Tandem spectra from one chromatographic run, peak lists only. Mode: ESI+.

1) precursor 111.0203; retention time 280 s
[88.0043,100] [89.0020,41] [97.0096,27] [87.0041,22] [98.0073,14] [77.9989,6] [78.9991,4]

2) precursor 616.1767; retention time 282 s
[616.1774,100] [557.1633,78] [558.1677,33] [91.8893,26] [498.1501,25] [499.1551,11] [108.9035,7] [357.2950,6] [284.7441,6] [199.1048,6]

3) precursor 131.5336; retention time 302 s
[88.0043,100] [89.0020,42] [97.0096,29] [115.9642,27] [87.0041,14] [86.0965,12] [98.0073,12] [117.9596,11] [113.9638,9] [78.9991,5]

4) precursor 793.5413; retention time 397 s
[184.0736,100] [86.0965,53] [146.9819,39] [542.4915,12] [167.9799,8] [124.9997,6] [185.0772,5] [543.4948,4] [735.2319,4] [334.3855,4]

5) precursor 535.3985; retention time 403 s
[339.2505,100] [340.2539,20] [535.3976,12] [95.0855,6] [219.1350,5] [255.1568,5] [283.1880,4] [81.0700,4] [91.8878,3] [339.2296,2]

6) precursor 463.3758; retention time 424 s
[463.3762,100] [90.9767,9] [321.2399,9] [225.1100,7] [81.0701,7] [97.0649,6] [195.0998,6] [95.0855,6] [181.1200,5] [147.0857,4]

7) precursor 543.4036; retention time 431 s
[543.4035,100] [95.0856,19] [57.0703,16] [83.0857,11] [121.1012,8] [184.1935,8] [81.0702,7] [113.0210,7] [109.1013,7] [523.6985,7]

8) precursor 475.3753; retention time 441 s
[475.3761,100] [109.1014,5] [414.4040,5] [97.0648,4] [193.9114,4] [125.0323,4] [94.1168,4]

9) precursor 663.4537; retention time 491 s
[495.2658,100] [439.2029,87] [57.0704,73] [383.1408,64] [327.0779,45] [551.3293,37] [496.2702,32] [440.2065,29] [384.1438,16] [607.3905,15]

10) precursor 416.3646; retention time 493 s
[151.0755,100] [416.3649,41] [191.1070,21] [150.0677,17] [152.0788,9] [152.0835,5] [177.0912,4] [164.0834,3] [123.0806,2] [192.1101,2]

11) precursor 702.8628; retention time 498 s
[184.0737,100] [226.9515,23] [90.9766,15] [158.9641,12] [86.0965,10] [125.0001,5] [185.0770,4] [362.9263,2]

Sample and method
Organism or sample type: Homo sapiens
MS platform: Q Exactive
Study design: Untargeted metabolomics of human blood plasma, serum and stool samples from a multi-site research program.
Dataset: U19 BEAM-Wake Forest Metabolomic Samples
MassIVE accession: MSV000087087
